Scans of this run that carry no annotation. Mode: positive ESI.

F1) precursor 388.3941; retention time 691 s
91.076[5], 248.238[2], 294.213[3], 296.312[92], 318.221[2], 328.986[2], 330.968[4], 342.270[2], 370.354[4], 371.295[22], 388.390[100]

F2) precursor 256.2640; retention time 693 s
125.085[6], 144.136[5], 162.063[73], 172.167[14], 184.126[14], 195.933[100], 197.168[14], 212.124[13], 214.223[13], 220.282[18], 221.209[12], 237.131[6], 238.179[76], 239.229[19]

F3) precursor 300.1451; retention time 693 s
99.047[1], 108.854[1], 133.916[1], 147.837[1], 218.042[1], 234.981[1], 235.761[1], 246.125[1], 287.111[1], 300.146[100]

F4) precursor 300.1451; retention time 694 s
123.127[14], 135.167[7], 140.033[7], 157.056[18], 188.077[9], 225.155[10], 240.145[19], 253.214[14], 254.995[14], 259.211[7], 264.257[12], 272.262[8], 282.184[94], 283.182[100]

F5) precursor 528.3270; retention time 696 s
116.980[13], 129.072[4], 131.000[21], 196.987[2], 225.123[3], 235.079[100], 301.166[3], 311.180[3], 405.210[3], 511.459[5], 519.400[6]

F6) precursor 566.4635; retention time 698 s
311.284[30], 548.587[12], 549.414[100]

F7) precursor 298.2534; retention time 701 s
245.227[1], 298.254[100]

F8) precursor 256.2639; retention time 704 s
116.093[8], 137.158[6], 138.088[5], 162.212[26], 194.097[14], 195.031[25], 196.120[100], 196.943[24], 210.241[5], 214.144[45], 215.033[9], 220.275[14], 238.210[94], 239.240[56]

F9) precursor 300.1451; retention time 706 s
103.143[1], 125.986[1], 148.004[1], 197.225[1], 300.145[100]

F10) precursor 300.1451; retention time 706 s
112.011[10], 128.043[15], 191.189[6], 206.092[8], 236.206[7], 237.123[7], 240.053[13], 241.067[7], 255.254[8], 256.156[6], 257.179[10], 281.174[12], 282.177[91], 283.208[100]

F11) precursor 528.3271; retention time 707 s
117.013[11], 129.034[2], 131.047[20], 197.094[2], 235.102[100], 251.134[2], 311.208[5], 327.056[2], 355.175[2], 405.247[3], 510.440[2], 511.408[3]

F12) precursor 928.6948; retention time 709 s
227.089[100], 227.963[3], 271.168[4], 359.201[8], 525.281[8], 526.145[6], 668.605[16], 669.685[4], 866.603[4], 911.597[5]

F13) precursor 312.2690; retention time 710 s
124.146[2], 164.195[3], 171.156[3], 185.200[3], 214.170[3], 227.258[3], 275.237[5], 277.309[46], 294.258[14], 295.239[100]

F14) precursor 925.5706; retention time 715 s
198.991[23], 227.161[40], 228.190[20], 255.226[34], 256.269[7], 385.300[47], 386.273[26], 522.325[11], 523.213[31], 540.487[11], 541.338[100], 868.400[6], 907.452[33], 908.193[10]

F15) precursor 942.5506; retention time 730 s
265.146[8], 385.839[38], 633.333[11], 673.433[15], 682.275[12], 686.090[10], 806.475[58], 887.764[21], 906.670[24], 907.391[10], 908.713[8], 910.593[9], 924.434[100], 931.708[78]

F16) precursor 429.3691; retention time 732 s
197.176[17], 216.150[24], 263.131[16], 285.184[22], 308.089[14], 333.128[18], 341.135[76], 342.092[21], 369.341[51], 370.360[33], 387.392[22], 394.296[19], 411.352[100], 412.378[28]

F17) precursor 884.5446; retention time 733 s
106.992[5], 199.170[64], 203.771[5], 227.201[100], 229.276[6], 255.232[58], 463.414[5], 516.039[5], 553.582[6], 595.074[7], 606.164[5], 709.820[6], 770.101[6], 818.750[5]

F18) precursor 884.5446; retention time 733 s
199.145[23], 227.206[95], 255.126[100], 256.229[11], 283.326[16], 284.231[8], 286.905[20], 621.440[40], 624.587[9], 739.432[7], 748.488[33], 813.560[6], 866.834[16], 884.551[8]

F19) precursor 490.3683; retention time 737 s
320.919[16], 323.293[33], 351.006[43], 396.306[31], 406.457[27], 431.166[25], 431.899[39], 434.481[17], 445.387[29], 449.087[23], 472.406[82], 473.373[100], 474.212[23], 481.419[21]

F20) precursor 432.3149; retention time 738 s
131.971[22], 241.233[6], 255.069[4], 283.190[6], 298.339[5], 299.010[4], 318.815[4], 345.285[8], 372.296[6], 373.183[4], 374.760[8], 399.117[5], 414.023[12], 415.254[100]

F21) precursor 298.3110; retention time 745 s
297.242[1], 298.159[1], 298.255[18], 298.311[100], 298.337[1], 298.353[1], 298.370[1]

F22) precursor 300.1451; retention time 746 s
90.054[1], 102.938[1], 125.976[1], 222.080[1], 256.731[1], 285.697[1], 300.145[100]

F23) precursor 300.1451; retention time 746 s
137.045[5], 164.933[5], 169.146[6], 221.165[5], 225.279[13], 240.154[10], 241.143[19], 244.255[7], 254.294[15], 257.067[13], 258.142[16], 281.133[11], 282.242[57], 283.181[100]

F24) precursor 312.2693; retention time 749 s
165.194[1], 172.075[1], 312.269[100]

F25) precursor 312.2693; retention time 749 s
109.147[11], 165.141[16], 182.104[17], 183.173[8], 185.074[9], 221.037[16], 238.020[11], 254.170[8], 267.219[19], 276.206[18], 283.343[10], 284.272[37], 294.353[100], 295.298[92]

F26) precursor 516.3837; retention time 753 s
297.114[16], 355.294[14], 380.148[14], 401.196[13], 415.303[15], 434.265[8], 457.519[14], 458.405[8], 460.234[17], 473.393[100], 479.990[10], 498.297[65], 499.181[22], 516.389[13]

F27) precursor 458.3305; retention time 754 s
132.022[100], 292.260[21], 360.254[7], 365.010[7], 397.379[8], 399.652[18], 402.274[14], 412.853[9], 414.371[13], 416.476[10], 422.402[10], 426.200[7], 440.530[30], 441.384[63]

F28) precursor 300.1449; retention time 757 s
105.021[1], 157.165[1], 258.829[1], 265.116[1], 300.145[100]

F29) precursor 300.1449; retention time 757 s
126.136[16], 137.119[19], 168.099[12], 179.144[8], 200.069[17], 207.200[13], 236.203[11], 240.869[32], 256.200[9], 257.286[11], 258.213[10], 264.209[13], 281.322[9], 283.212[100]

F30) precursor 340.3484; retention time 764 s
256.264[25], 257.268[72], 258.271[12], 340.349[100]

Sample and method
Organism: Homo sapiens
Instrument: LTQ Orbitrap Velos
Study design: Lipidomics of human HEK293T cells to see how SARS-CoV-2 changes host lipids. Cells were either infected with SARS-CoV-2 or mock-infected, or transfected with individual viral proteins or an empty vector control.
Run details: treatment: mock infection; material: cells; strain: HEK293T-ACE2
Project: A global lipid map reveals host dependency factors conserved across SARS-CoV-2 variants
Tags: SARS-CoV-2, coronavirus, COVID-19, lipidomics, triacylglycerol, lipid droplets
